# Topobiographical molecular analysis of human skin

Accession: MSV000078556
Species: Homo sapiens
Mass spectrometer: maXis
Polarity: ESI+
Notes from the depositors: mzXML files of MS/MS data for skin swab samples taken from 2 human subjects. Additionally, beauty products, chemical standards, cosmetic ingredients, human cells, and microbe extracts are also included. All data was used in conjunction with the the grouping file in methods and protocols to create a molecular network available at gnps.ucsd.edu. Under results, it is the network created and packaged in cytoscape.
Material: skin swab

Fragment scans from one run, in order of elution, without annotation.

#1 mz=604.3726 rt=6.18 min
95.0506 : 7,
101.0584 : 7,
107.0854 : 6,
109.1051 : 7,
111.0848 : 10,
123.0828 : 7,
125.0959 : 8,
153.0183 : 6,
173.1292 : 6,
196.0844 : 7,
201.0403 : 7,
216.0800 : 6,
234.1867 : 7,
307.2259 : 9,
310.1996 : 7,
335.1256 : 8,
365.1321 : 13,
387.2379 : 7,
406.2688 : 7,
506.2939 : 13,
602.3676 : 11,
604.3683 : 100

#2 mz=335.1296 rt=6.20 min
109.1030 : 43,
133.0593 : 35,
150.0630 : 35,
151.0986 : 41,
153.0723 : 48,
154.0850 : 37,
205.0895 : 41,
210.0092 : 44,
226.1336 : 35,
250.1080 : 48,
252.1369 : 39,
274.1912 : 33,
282.1874 : 35,
291.0970 : 37,
293.2073 : 59,
295.1659 : 100,
301.0930 : 37,
313.1833 : 52,
318.2366 : 48,
333.1365 : 31,
333.2072 : 26,
333.3359 : 52

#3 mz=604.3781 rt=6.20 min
80.0110 : 8,
125.0847 : 8,
125.1403 : 7,
160.1176 : 8,
161.0975 : 7,
175.1492 : 7,
183.1183 : 8,
215.1311 : 7,
266.1376 : 8,
269.2408 : 7,
295.1646 : 7,
305.2118 : 8,
306.2124 : 12,
307.2229 : 9,
319.2144 : 12,
325.1736 : 8,
335.1253 : 17,
336.1364 : 10,
521.1387 : 9,
569.3346 : 9,
602.3458 : 8,
604.3690 : 100

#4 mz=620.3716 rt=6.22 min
103.0568 : 37,
117.0596 : 35,
127.0759 : 32,
133.1019 : 32,
212.1353 : 31,
225.1512 : 37,
248.0905 : 35,
275.1583 : 62,
293.0849 : 40,
305.2076 : 52,
319.2199 : 42,
323.1586 : 35,
333.1779 : 32,
335.1234 : 100,
338.2450 : 32,
338.3474 : 38,
346.1743 : 34,
437.2537 : 32,
501.2803 : 35,
522.2863 : 46,
560.3231 : 32,
564.3871 : 35

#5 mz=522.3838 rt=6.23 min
125.0968 : 8,
135.1176 : 7,
137.0635 : 7,
143.1073 : 15,
159.1177 : 8,
227.1609 : 6,
239.1289 : 13,
257.1432 : 13,
275.1518 : 21,
293.1746 : 8,
329.2527 : 9,
419.3068 : 9,
435.3104 : 8,
439.3120 : 17,
441.3145 : 7,
457.3262 : 14,
475.3293 : 7,
489.3456 : 7,
504.3433 : 9,
519.3753 : 11,
520.3209 : 8,
522.3764 : 100

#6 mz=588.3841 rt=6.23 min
107.0898 : 10,
109.1004 : 8,
125.0961 : 10,
131.0836 : 13,
135.1130 : 10,
145.1036 : 11,
149.1330 : 11,
193.1557 : 10,
209.1538 : 14,
220.1467 : 12,
293.2071 : 38,
294.2146 : 14,
305.2083 : 9,
307.2256 : 18,
311.1950 : 9,
315.1923 : 16,
317.2068 : 13,
319.2245 : 40,
320.2313 : 23,
321.2411 : 25,
550.2586 : 10,
588.3757 : 100

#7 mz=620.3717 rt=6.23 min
95.0487 : 7,
105.0627 : 6,
107.0877 : 6,
113.0569 : 7,
122.0681 : 7,
153.0912 : 6,
254.1364 : 6,
313.2255 : 7,
319.2279 : 25,
320.2231 : 9,
321.2367 : 23,
327.1960 : 7,
337.1892 : 6,
349.7718 : 7,
351.1939 : 17,
362.2140 : 9,
522.2888 : 14,
579.3779 : 7,
600.4257 : 7,
612.9717 : 6,
617.4032 : 9,
620.3627 : 100

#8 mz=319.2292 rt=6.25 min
95.0836 : 27,
120.9679 : 22,
121.1013 : 49,
138.0498 : 23,
142.9965 : 22,
145.1011 : 34,
151.0621 : 28,
157.0108 : 26,
189.1288 : 23,
195.0363 : 31,
211.0854 : 23,
248.9838 : 29,
249.9101 : 23,
279.1566 : 24,
279.1832 : 24,
281.2499 : 27,
283.0298 : 27,
295.1341 : 23,
298.3054 : 23,
302.1360 : 26,
304.2373 : 29,
317.2103 : 100

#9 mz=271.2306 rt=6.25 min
95.0849 : 29,
107.0856 : 18,
109.1028 : 47,
110.1049 : 16,
121.1021 : 14,
123.0828 : 15,
123.1164 : 30,
133.1001 : 18,
137.0975 : 18,
137.1319 : 30,
151.1134 : 20,
151.1458 : 39,
161.1366 : 14,
193.1934 : 33,
207.2112 : 50,
208.2137 : 20,
211.2061 : 17,
217.1944 : 100,
225.2202 : 16,
235.2049 : 68,
236.2107 : 20,
253.2168 : 31

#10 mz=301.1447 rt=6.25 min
95.0506 : 5,
108.0920 : 5,
111.1162 : 5,
173.1815 : 6,
187.1436 : 6,
207.0609 : 7,
209.0154 : 7,
213.1131 : 7,
218.0748 : 6,
229.2056 : 6,
234.9784 : 5,
239.2429 : 5,
240.2372 : 6,
244.9627 : 5,
249.2223 : 5,
275.1517 : 8,
281.0452 : 10,
282.0512 : 6,
285.2389 : 15,
298.2435 : 5,
299.0594 : 28,
301.1404 : 100

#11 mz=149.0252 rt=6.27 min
105.0333 : 7,
106.0758 : 5,
121.0276 : 20,
122.0285 : 4,
130.0199 : 5,
149.0231 : 100

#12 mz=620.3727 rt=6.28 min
148.9388 : 30,
149.1329 : 28,
162.8285 : 30,
210.1160 : 30,
275.2044 : 30,
277.2796 : 28,
283.1368 : 30,
291.1974 : 28,
292.2006 : 31,
293.2041 : 47,
301.1415 : 30,
305.2107 : 41,
308.2557 : 69,
321.2411 : 78,
328.1695 : 30,
337.1051 : 40,
338.2230 : 28,
343.2272 : 28,
345.2418 : 46,
349.1406 : 100,
368.1671 : 30,
527.2431 : 28

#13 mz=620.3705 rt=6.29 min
101.0690 : 6,
102.0642 : 7,
108.0589 : 5,
160.1077 : 5,
161.0977 : 6,
165.0508 : 5,
169.1111 : 5,
173.0743 : 5,
193.1141 : 5,
221.0916 : 5,
247.1051 : 6,
301.1450 : 5,
317.2140 : 8,
323.2224 : 10,
326.1785 : 6,
335.2118 : 5,
337.2299 : 7,
366.6773 : 6,
404.2277 : 6,
522.2967 : 12,
587.4404 : 6,
620.3618 : 100

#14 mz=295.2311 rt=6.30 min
123.0802 : 16,
133.1017 : 15,
137.0936 : 10,
147.1141 : 10,
149.1296 : 9,
151.1095 : 10,
155.1414 : 17,
161.1334 : 11,
193.1581 : 61,
194.1614 : 19,
197.1542 : 49,
198.1583 : 12,
207.1753 : 9,
219.2095 : 12,
231.2110 : 10,
233.1922 : 10,
249.2204 : 21,
250.2249 : 14,
257.2476 : 10,
277.2166 : 100,
278.2189 : 52,
279.2281 : 26

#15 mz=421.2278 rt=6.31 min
97.1027 : 6,
107.0836 : 6,
135.1199 : 6,
149.1305 : 8,
151.1012 : 8,
153.0233 : 6,
159.0303 : 6,
181.1249 : 7,
197.1745 : 8,
222.1957 : 6,
227.1933 : 6,
277.2134 : 6,
281.1466 : 6,
286.1457 : 7,
335.1913 : 6,
341.2648 : 100,
342.2668 : 29,
343.2682 : 11,
352.6967 : 6,
378.1565 : 7,
419.1202 : 11,
419.3038 : 6

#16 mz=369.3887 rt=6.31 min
105.0667 : 31,
107.0848 : 28,
133.0961 : 34,
145.0963 : 40,
149.1403 : 35,
155.0788 : 29,
161.1307 : 32,
179.0386 : 31,
221.1094 : 29,
253.1990 : 38,
290.1110 : 29,
303.1891 : 26,
305.1709 : 34,
324.3238 : 100,
325.3239 : 58,
343.1772 : 32,
345.2243 : 35,
367.2982 : 29

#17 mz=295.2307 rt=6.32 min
105.0702 : 10,
113.0950 : 13,
121.1007 : 12,
123.0795 : 11,
123.1174 : 11,
137.0922 : 10,
147.0788 : 10,
149.1342 : 10,
151.1100 : 10,
155.1438 : 30,
169.1228 : 20,
179.1451 : 10,
193.1577 : 69,
194.1609 : 15,
197.1544 : 41,
235.1988 : 10,
249.2234 : 24,
257.2496 : 18,
275.2592 : 11,
277.2154 : 100,
278.2191 : 11,
279.2320 : 25

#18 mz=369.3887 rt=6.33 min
91.0579 : 5,
105.0688 : 4,
132.1026 : 3,
141.0655 : 4,
157.0160 : 3,
171.1026 : 5,
175.0363 : 4,
179.1051 : 4,
190.1117 : 3,
207.1410 : 3,
238.1802 : 4,
239.0985 : 4,
243.2078 : 4,
252.1151 : 3,
255.1452 : 4,
268.2633 : 5,
321.1461 : 3,
324.3270 : 29,
325.3295 : 4,
327.1991 : 4,
343.2141 : 5,
369.3847 : 100

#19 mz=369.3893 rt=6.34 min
139.0773 : 8,
141.1080 : 8,
147.1137 : 9,
151.0450 : 9,
152.9864 : 9,
189.1508 : 8,
209.0770 : 8,
211.1722 : 8,
213.0469 : 14,
231.2026 : 9,
275.1947 : 8,
277.1838 : 10,
285.2552 : 8,
312.1884 : 9,
319.1328 : 8,
324.3243 : 100,
325.3299 : 14,
327.1976 : 14,
329.1405 : 10,
333.2362 : 8,
351.7528 : 9,
353.3057 : 9

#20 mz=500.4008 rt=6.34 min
95.0840 : 4,
111.0849 : 4,
131.0695 : 4,
133.0870 : 5,
135.0298 : 4,
137.0170 : 5,
168.0709 : 4,
201.1193 : 4,
215.1022 : 4,
220.0612 : 4,
223.9953 : 5,
230.1669 : 4,
236.1496 : 12,
237.1504 : 6,
242.1796 : 4,
249.1283 : 5,
297.1460 : 4,
342.1983 : 4,
426.2571 : 4,
483.3664 : 4,
498.3604 : 9,
500.3944 : 100

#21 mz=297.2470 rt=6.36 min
107.0843 : 11,
109.1006 : 28,
135.1156 : 14,
141.1246 : 10,
161.1295 : 11,
169.1574 : 11,
170.1628 : 11,
183.1359 : 100,
184.1397 : 18,
197.1495 : 10,
207.2126 : 14,
225.2219 : 13,
233.2230 : 10,
239.2349 : 15,
251.2366 : 41,
252.2402 : 15,
257.2499 : 16,
261.2180 : 12,
262.2237 : 11,
275.2535 : 15,
279.2297 : 27,
295.2283 : 9

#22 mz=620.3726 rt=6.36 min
97.0674 : 23,
101.0594 : 43,
109.0283 : 22,
110.0730 : 24,
127.0806 : 23,
163.0824 : 31,
189.1590 : 22,
199.0354 : 30,
202.9986 : 24,
239.0893 : 22,
261.1505 : 20,
297.2453 : 20,
301.2624 : 20,
303.2222 : 20,
319.2255 : 32,
337.1125 : 22,
452.2468 : 22,
472.7732 : 25,
489.3033 : 20,
522.2911 : 100,
530.3476 : 25,
617.4295 : 20

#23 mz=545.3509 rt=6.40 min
153.0576 : 7,
177.1626 : 7,
191.1040 : 8,
209.1199 : 8,
245.1524 : 9,
309.1953 : 11,
319.2253 : 21,
325.2148 : 27,
329.2087 : 14,
342.2189 : 15,
343.2254 : 56,
344.2237 : 15,
355.2137 : 8,
369.2267 : 8,
370.2442 : 8,
387.2493 : 10,
413.2659 : 11,
427.2800 : 8,
429.2512 : 13,
529.3712 : 12,
543.3334 : 25,
545.3453 : 100

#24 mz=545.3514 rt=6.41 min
245.1473 : 9,
287.1567 : 8,
297.2144 : 8,
329.2096 : 17,
330.2160 : 10,
340.2321 : 10,
342.2163 : 10,
343.2238 : 73,
344.2297 : 15,
361.2421 : 12,
387.2500 : 25,
399.2346 : 8,
403.2330 : 8,
404.2313 : 9,
413.2616 : 11,
414.2717 : 10,
455.2775 : 8,
469.3002 : 14,
529.3730 : 27,
530.3770 : 15,
543.3273 : 17,
545.3442 : 100

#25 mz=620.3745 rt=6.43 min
119.0903 : 4,
229.1454 : 4,
233.0624 : 5,
279.1566 : 5,
280.1940 : 4,
284.0778 : 4,
290.0128 : 4,
291.2320 : 6,
307.2250 : 4,
308.2322 : 4,
311.1107 : 4,
319.2210 : 19,
321.2363 : 8,
323.2569 : 6,
337.2308 : 4,
339.1451 : 4,
362.1761 : 5,
514.5745 : 4,
522.2916 : 10,
527.2391 : 5,
617.4202 : 6,
620.3652 : 100

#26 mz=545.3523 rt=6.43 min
116.8468 : 14,
119.0556 : 13,
133.0854 : 41,
144.1090 : 14,
274.1929 : 18,
281.1599 : 18,
291.2326 : 35,
300.2624 : 17,
325.2098 : 17,
342.2188 : 28,
343.2248 : 99,
344.2284 : 21,
361.2311 : 13,
370.2403 : 13,
387.2528 : 20,
403.2269 : 15,
411.2588 : 19,
413.2663 : 16,
429.2597 : 25,
529.3714 : 100,
530.3764 : 25,
543.3244 : 36

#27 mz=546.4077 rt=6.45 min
133.0877 : 27,
187.0810 : 14,
249.1738 : 17,
271.1692 : 14,
329.2053 : 20,
342.2202 : 26,
343.2202 : 100,
344.2256 : 16,
345.2306 : 21,
357.3005 : 18,
358.3195 : 15,
369.2296 : 16,
387.2499 : 29,
388.2545 : 14,
403.2321 : 17,
430.2708 : 14,
459.2655 : 17,
487.3165 : 18,
506.2916 : 14,
529.3729 : 77,
530.3652 : 33,
544.3230 : 26

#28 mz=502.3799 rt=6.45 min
121.0641 : 18,
133.0856 : 9,
147.0836 : 9,
149.0965 : 9,
239.1485 : 14,
247.1738 : 10,
282.1375 : 10,
291.2313 : 20,
341.2132 : 15,
359.2055 : 31,
361.1627 : 10,
407.3354 : 100,
408.3372 : 30,
424.3639 : 26,
425.3624 : 12,
441.3146 : 10,
459.1090 : 10,
485.3476 : 69,
486.3519 : 24,
499.3814 : 12,
500.3867 : 16,
502.3726 : 27

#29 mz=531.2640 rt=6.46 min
109.1030 : 5,
133.0907 : 5,
142.9418 : 5,
217.1183 : 4,
233.1569 : 6,
239.1260 : 4,
247.1272 : 4,
271.0938 : 3,
287.1945 : 5,
301.1782 : 5,
339.2930 : 4,
363.2058 : 4,
413.2677 : 6,
431.2821 : 4,
439.2638 : 4,
445.2816 : 5,
452.3933 : 4,
471.3058 : 5,
512.3487 : 4,
528.3306 : 4,
529.3483 : 60,
531.2564 : 100

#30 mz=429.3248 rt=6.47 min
97.1026 : 8,
107.0897 : 9,
109.1030 : 10,
125.1315 : 8,
127.0761 : 9,
135.0459 : 7,
159.1122 : 8,
174.9941 : 8,
189.1643 : 9,
209.1865 : 8,
233.0805 : 8,
297.1826 : 27,
298.1841 : 9,
299.1850 : 8,
324.3220 : 14,
331.1451 : 10,
339.1962 : 14,
341.2057 : 8,
369.2476 : 9,
409.3562 : 8,
415.3109 : 8,
429.3188 : 100

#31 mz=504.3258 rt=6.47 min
95.0526 : 9,
107.0889 : 11,
109.1005 : 22,
117.0703 : 9,
127.1500 : 15,
133.0808 : 13,
141.0867 : 9,
141.1127 : 13,
175.1493 : 14,
177.1122 : 13,
189.1288 : 13,
258.9413 : 10,
280.1142 : 16,
356.2300 : 10,
359.2086 : 19,
407.3351 : 100,
408.3417 : 18,
424.3585 : 26,
453.3353 : 10,
485.3437 : 28,
486.3490 : 11,
502.3726 : 16

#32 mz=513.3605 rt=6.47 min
126.0673 : 4,
166.0920 : 5,
173.1239 : 4,
201.1699 : 4,
207.2096 : 4,
211.1316 : 4,
227.1320 : 4,
230.1546 : 4,
235.0667 : 4,
265.0880 : 4,
273.0976 : 4,
301.1690 : 5,
311.2649 : 5,
335.1804 : 5,
353.1933 : 4,
429.3157 : 9,
430.3173 : 13,
431.3260 : 5,
482.3485 : 4,
495.3387 : 5,
511.3387 : 7,
513.3528 : 100

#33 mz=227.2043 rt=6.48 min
95.0852 : 8,
97.0645 : 7,
97.1025 : 8,
105.0687 : 11,
107.0859 : 10,
109.1004 : 19,
111.0799 : 10,
111.1152 : 12,
121.1016 : 23,
125.0954 : 23,
125.1312 : 6,
135.1168 : 40,
136.1203 : 8,
139.1125 : 16,
149.1326 : 23,
153.1270 : 12,
171.1336 : 8,
191.1799 : 100,
192.1832 : 10,
209.1903 : 38,
210.1914 : 8,
225.1481 : 6

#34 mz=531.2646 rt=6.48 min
144.0802 : 10,
233.1492 : 14,
245.1493 : 8,
247.1283 : 24,
248.1330 : 9,
261.1374 : 9,
265.1443 : 14,
287.1972 : 19,
301.1757 : 18,
307.2198 : 8,
319.1837 : 8,
321.1352 : 8,
369.2339 : 8,
387.2491 : 13,
413.2695 : 9,
471.3052 : 12,
472.3174 : 9,
491.3386 : 9,
492.3698 : 8,
528.3321 : 8,
529.3483 : 100,
531.2573 : 78

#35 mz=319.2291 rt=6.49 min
99.0558 : 7,
105.0646 : 6,
107.0877 : 7,
109.1030 : 6,
117.0940 : 6,
121.1012 : 6,
123.1175 : 10,
126.0695 : 6,
127.0716 : 6,
135.0805 : 6,
161.0928 : 6,
172.0791 : 6,
179.1396 : 6,
211.2043 : 69,
212.2111 : 12,
271.1611 : 9,
277.2195 : 6,
280.8198 : 7,
285.2408 : 100,
286.2437 : 18,
287.2126 : 7,
303.2585 : 16

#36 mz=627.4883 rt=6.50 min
95.0855 : 2,
123.0404 : 9,
163.9797 : 2,
253.1229 : 2,
272.1783 : 2,
295.2330 : 3,
307.9485 : 2,
321.2365 : 2,
322.2251 : 3,
322.7336 : 2,
323.2576 : 8,
325.2357 : 100,
326.2397 : 24,
327.2429 : 4,
328.1382 : 2,
474.3519 : 3,
527.2434 : 3,
529.2488 : 2,
585.3642 : 3,
587.3732 : 2,
625.3207 : 21,
625.4453 : 3

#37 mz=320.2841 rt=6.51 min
95.0845 : 17,
123.1162 : 9,
125.1337 : 6,
137.1301 : 10,
138.9880 : 6,
153.1253 : 6,
164.1529 : 7,
191.1478 : 7,
193.1951 : 7,
211.2063 : 79,
212.2062 : 18,
217.1247 : 6,
220.1848 : 7,
229.2139 : 30,
261.1759 : 6,
266.2512 : 6,
269.2227 : 7,
280.1218 : 6,
285.2419 : 100,
286.2439 : 15,
287.2507 : 6,
304.2579 : 8

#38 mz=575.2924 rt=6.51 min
105.0340 : 5,
142.9370 : 5,
207.1065 : 3,
239.0924 : 3,
261.1482 : 3,
265.1445 : 4,
271.1639 : 14,
272.1641 : 4,
275.1944 : 4,
283.1594 : 7,
284.1565 : 3,
301.1667 : 5,
351.1950 : 3,
455.3347 : 4,
456.3387 : 4,
472.3347 : 3,
491.3380 : 8,
494.3074 : 6,
495.3256 : 3,
496.4378 : 4,
572.3727 : 5,
575.2846 : 100

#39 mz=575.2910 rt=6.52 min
123.0431 : 7,
155.0070 : 6,
166.0024 : 5,
239.0833 : 6,
265.1500 : 6,
279.1589 : 6,
283.1559 : 18,
301.1709 : 5,
319.2206 : 9,
325.1524 : 5,
411.2088 : 5,
455.3391 : 6,
456.3402 : 8,
471.3313 : 8,
491.3380 : 16,
494.3070 : 7,
495.3181 : 9,
495.3901 : 8,
496.4277 : 13,
497.4271 : 6,
573.3857 : 11,
575.2842 : 100

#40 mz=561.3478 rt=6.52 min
123.0414 : 6,
175.1084 : 6,
241.1040 : 6,
273.1463 : 6,
283.1564 : 6,
325.2110 : 18,
326.2124 : 7,
329.2090 : 6,
330.2174 : 6,
342.2166 : 12,
343.2244 : 60,
344.2226 : 14,
345.2037 : 6,
351.1816 : 5,
357.2433 : 6,
385.2383 : 8,
387.2513 : 10,
429.2609 : 7,
497.3487 : 6,
523.3664 : 5,
559.3189 : 7,
561.3397 : 100

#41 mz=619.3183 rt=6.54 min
99.0480 : 4,
101.0595 : 7,
137.0263 : 3,
142.9374 : 9,
153.9864 : 3,
237.0677 : 5,
243.1194 : 5,
266.2288 : 3,
295.6878 : 3,
319.2227 : 30,
319.8470 : 3,
320.2262 : 5,
321.2430 : 30,
322.2420 : 4,
337.1029 : 6,
450.9160 : 3,
499.3644 : 7,
500.3629 : 7,
540.4478 : 7,
617.1647 : 3,
617.3943 : 3,
619.3093 : 100

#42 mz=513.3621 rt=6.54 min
93.0724 : 23,
99.0430 : 43,
114.0654 : 23,
133.0847 : 44,
138.1013 : 24,
145.0940 : 28,
175.1126 : 32,
221.1349 : 25,
229.1996 : 24,
240.2034 : 35,
254.1268 : 22,
277.1370 : 23,
298.7417 : 28,
301.1693 : 24,
397.2682 : 54,
399.7474 : 22,
408.7171 : 25,
414.7563 : 27,
443.2316 : 23,
474.3480 : 23,
495.4011 : 22,
511.3433 : 100

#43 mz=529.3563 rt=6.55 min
107.0877 : 7,
132.0820 : 6,
155.1234 : 6,
169.1241 : 7,
201.1306 : 7,
207.1039 : 6,
247.1292 : 24,
248.1394 : 6,
276.1586 : 6,
287.1931 : 13,
289.1677 : 6,
305.1953 : 6,
319.1949 : 6,
343.2281 : 11,
370.2372 : 8,
397.2748 : 7,
469.2926 : 10,
509.4685 : 7,
511.3325 : 13,
526.4267 : 8,
527.3380 : 21,
529.3517 : 100

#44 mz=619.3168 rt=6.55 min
101.0584 : 5,
113.1330 : 4,
153.0601 : 3,
177.1098 : 4,
191.0668 : 4,
239.0820 : 6,
243.1215 : 6,
291.0768 : 4,
317.2017 : 5,
319.2227 : 8,
321.2500 : 5,
355.1951 : 4,
371.2331 : 5,
371.2599 : 4,
455.3340 : 4,
499.3610 : 13,
515.3585 : 6,
522.2949 : 4,
539.3776 : 5,
540.4228 : 5,
615.8740 : 4,
619.3082 : 100

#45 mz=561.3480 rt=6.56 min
123.0440 : 8,
139.0162 : 6,
163.0747 : 7,
188.1021 : 16,
211.1230 : 7,
254.1330 : 6,
259.1644 : 7,
265.1624 : 6,
274.2027 : 7,
325.2226 : 9,
329.2080 : 15,
343.2249 : 74,
344.2262 : 14,
359.2232 : 8,
369.2403 : 8,
385.2360 : 9,
387.2636 : 8,
430.2628 : 7,
439.2597 : 6,
542.3740 : 6,
559.3247 : 13,
561.3398 : 100

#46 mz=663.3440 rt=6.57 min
135.1199 : 35,
141.1121 : 58,
142.9479 : 34,
145.1059 : 32,
147.0739 : 39,
177.0489 : 30,
205.0887 : 39,
209.1517 : 32,
239.0841 : 29,
245.1463 : 30,
265.0956 : 36,
287.1447 : 29,
303.1805 : 29,
303.2220 : 29,
309.1259 : 40,
309.1919 : 29,
424.7681 : 47,
432.2418 : 35,
543.3867 : 100,
562.3859 : 42,
563.4105 : 52,
661.3759 : 42

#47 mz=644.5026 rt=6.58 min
107.0856 : 9,
133.0916 : 9,
145.1035 : 9,
177.1063 : 8,
193.1058 : 8,
196.2153 : 10,
257.2481 : 8,
291.1650 : 8,
309.1884 : 8,
327.2134 : 8,
335.2023 : 8,
351.1264 : 9,
434.2116 : 8,
459.2764 : 12,
474.2525 : 8,
561.4005 : 53,
561.4719 : 12,
562.4039 : 29,
573.1541 : 9,
627.4690 : 30,
628.4662 : 9,
644.4964 : 100

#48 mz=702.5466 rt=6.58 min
139.0373 : 7,
178.1166 : 6,
183.2206 : 8,
221.1625 : 7,
225.1213 : 7,
227.2442 : 9,
265.0994 : 8,
269.2377 : 6,
274.0250 : 6,
282.9395 : 8,
283.1569 : 11,
339.8264 : 7,
385.2334 : 7,
452.2466 : 7,
479.3350 : 8,
518.3696 : 7,
544.0096 : 7,
587.4224 : 12,
605.4223 : 100,
606.4219 : 31,
607.4396 : 11,
650.2872 : 9

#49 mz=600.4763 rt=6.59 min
95.0545 : 23,
120.0534 : 25,
133.0852 : 57,
163.0721 : 23,
169.0129 : 23,
219.1347 : 23,
221.1418 : 23,
257.2479 : 72,
265.1622 : 42,
267.0987 : 31,
281.2165 : 25,
302.2810 : 24,
307.2189 : 35,
309.1464 : 24,
317.2117 : 35,
319.2262 : 33,
337.1050 : 25,
349.1658 : 23,
416.2424 : 29,
566.0319 : 24,
583.4423 : 100,
584.4451 : 56

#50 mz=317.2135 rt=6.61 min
149.0615 : 69,
149.1791 : 33,
150.0545 : 36,
184.0262 : 33,
235.2436 : 78,
238.2230 : 41,
269.1431 : 34,
271.1583 : 45,
287.2026 : 45,
289.1635 : 38,
297.2452 : 34,
299.2576 : 86,
301.2168 : 31,
301.2588 : 33,
315.1927 : 100

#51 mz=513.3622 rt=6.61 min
95.0448 : 3,
133.0860 : 8,
177.1112 : 19,
188.1103 : 3,
221.8904 : 4,
257.2436 : 8,
259.1676 : 4,
265.1626 : 4,
281.2398 : 3,
293.1428 : 4,
301.2768 : 6,
327.2010 : 4,
329.2039 : 4,
385.6823 : 3,
397.2764 : 4,
407.3297 : 4,
411.2815 : 5,
495.3365 : 5,
495.3922 : 33,
496.3943 : 13,
511.3377 : 10,
513.3556 : 100

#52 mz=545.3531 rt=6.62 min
109.9832 : 33,
233.1534 : 33,
271.1593 : 36,
287.1945 : 45,
295.2280 : 37,
311.2159 : 38,
317.2021 : 33,
329.2117 : 100,
330.2055 : 41,
343.2246 : 52,
369.2498 : 56,
371.2523 : 47,
387.2570 : 42,
413.2702 : 48,
427.2918 : 33,
429.2601 : 47,
445.2469 : 41,
470.2883 : 40,
485.3459 : 36,
487.3024 : 41,
543.3365 : 36,
543.3882 : 48

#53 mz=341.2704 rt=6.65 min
91.0522 : 3,
105.0329 : 6,
122.1055 : 3,
129.0651 : 3,
152.1539 : 3,
163.0748 : 13,
184.0182 : 3,
223.2074 : 3,
224.1411 : 3,
230.1408 : 3,
251.0303 : 4,
281.2900 : 3,
295.8964 : 3,
297.7186 : 3,
298.2505 : 3,
319.2073 : 3,
322.2266 : 3,
323.2250 : 3,
339.1122 : 3,
339.2460 : 9,
341.2661 : 100

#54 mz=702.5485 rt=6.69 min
107.0877 : 20,
133.0832 : 48,
136.1131 : 21,
178.1086 : 20,
183.2115 : 24,
220.9201 : 21,
221.1151 : 22,
226.0708 : 20,
256.0286 : 19,
265.1656 : 19,
296.0090 : 19,
309.1937 : 19,
312.1951 : 24,
315.2935 : 21,
354.2289 : 25,
355.2137 : 23,
359.3060 : 24,
371.2368 : 22,
371.3085 : 21,
425.1450 : 22,
685.5076 : 100,
700.4196 : 20

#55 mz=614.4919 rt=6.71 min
95.0875 : 7,
128.9928 : 8,
133.0875 : 13,
151.0156 : 7,
177.1131 : 19,
236.1288 : 9,
273.1765 : 8,
297.1801 : 10,
309.1779 : 7,
311.1913 : 12,
319.1894 : 8,
319.2255 : 12,
321.2451 : 9,
361.2050 : 10,
371.2317 : 9,
414.3068 : 8,
415.2524 : 17,
575.2741 : 10,
597.4570 : 49,
598.4624 : 20,
612.4180 : 16,
614.4838 : 100

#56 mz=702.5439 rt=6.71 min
106.0799 : 7,
117.0725 : 8,
125.0982 : 7,
135.0991 : 8,
162.1139 : 8,
162.1367 : 7,
177.1063 : 9,
219.0565 : 8,
221.1359 : 17,
225.9185 : 8,
297.2624 : 9,
299.2366 : 7,
309.1849 : 13,
354.2366 : 8,
360.3192 : 8,
375.2624 : 9,
425.1247 : 8,
475.2575 : 7,
665.1859 : 7,
685.5091 : 18,
686.8860 : 8,
702.5345 : 100

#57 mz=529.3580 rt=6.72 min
175.1474 : 34,
233.1483 : 35,
301.1769 : 36,
310.1700 : 31,
327.2036 : 61,
328.2035 : 34,
340.1810 : 31,
343.2177 : 30,
377.2345 : 29,
387.2499 : 29,
397.2729 : 70,
413.2645 : 52,
414.2726 : 32,
439.2797 : 43,
445.2874 : 32,
453.2968 : 39,
471.3069 : 80,
509.4078 : 100,
510.4035 : 79,
511.3321 : 53,
526.4401 : 41,
527.3304 : 77

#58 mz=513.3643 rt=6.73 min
133.0870 : 26,
135.1153 : 51,
145.0987 : 29,
165.1275 : 27,
169.0052 : 31,
179.1078 : 31,
211.0970 : 30,
248.2033 : 27,
299.2711 : 34,
309.1774 : 27,
327.2350 : 27,
348.2354 : 40,
349.2179 : 29,
349.6899 : 27,
397.2752 : 43,
406.2527 : 30,
455.3171 : 79,
456.3091 : 35,
495.3801 : 40,
496.3653 : 30,
511.0852 : 31,
511.3390 : 100

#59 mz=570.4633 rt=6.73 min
111.1183 : 9,
133.0871 : 8,
143.1015 : 7,
144.9718 : 7,
157.1032 : 10,
177.1121 : 12,
178.1167 : 7,
189.1671 : 7,
191.1398 : 7,
221.0089 : 9,
224.2065 : 8,
267.0565 : 7,
307.1433 : 8,
315.2843 : 12,
371.2297 : 29,
473.3222 : 7,
487.3612 : 7,
537.3519 : 8,
553.4288 : 70,
554.4385 : 26,
568.4042 : 13,
570.4557 : 100

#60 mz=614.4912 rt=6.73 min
107.0795 : 7,
129.0718 : 10,
133.0876 : 11,
281.2599 : 7,
291.1601 : 7,
299.1949 : 8,
300.1991 : 12,
315.2938 : 12,
317.2080 : 17,
322.2372 : 8,
337.1066 : 11,
338.2341 : 7,
339.2471 : 9,
382.2502 : 7,
415.2592 : 12,
453.3297 : 7,
553.3189 : 7,
597.4554 : 31,
598.4588 : 12,
609.3198 : 9,
612.4089 : 7,
614.4836 : 100

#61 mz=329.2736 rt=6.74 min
93.0691 : 5,
107.0857 : 8,
109.1008 : 6,
111.0782 : 7,
118.0863 : 15,
119.0821 : 6,
121.1006 : 23,
123.1164 : 11,
135.1169 : 21,
137.1319 : 11,
149.0592 : 10,
149.1312 : 15,
163.1495 : 8,
219.2114 : 100,
220.2135 : 15,
237.2219 : 75,
238.2231 : 15,
255.2317 : 9,
311.1935 : 6,
311.2582 : 55,
312.2635 : 18,
329.2694 : 10

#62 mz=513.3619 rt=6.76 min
105.0338 : 10,
117.0983 : 2,
131.0330 : 2,
152.9740 : 2,
177.0903 : 17,
189.1233 : 2,
249.1482 : 2,
263.1702 : 2,
285.1778 : 3,
311.1896 : 2,
348.2421 : 18,
348.7452 : 5,
377.1964 : 4,
397.2720 : 8,
398.2743 : 2,
411.2814 : 2,
412.2877 : 2,
426.3102 : 2,
455.3179 : 3,
495.3478 : 2,
511.3347 : 8,
513.3554 : 100

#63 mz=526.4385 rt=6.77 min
109.0657 : 22,
121.0647 : 19,
135.1180 : 24,
143.1077 : 21,
149.1329 : 20,
177.1064 : 21,
177.1671 : 24,
181.1256 : 18,
189.1607 : 26,
193.1610 : 16,
223.1703 : 18,
227.1634 : 23,
233.1574 : 19,
247.1283 : 16,
287.1989 : 18,
327.2021 : 48,
397.2568 : 21,
471.3079 : 33,
509.4047 : 100,
510.4095 : 28,
512.3279 : 18,
523.2210 : 54
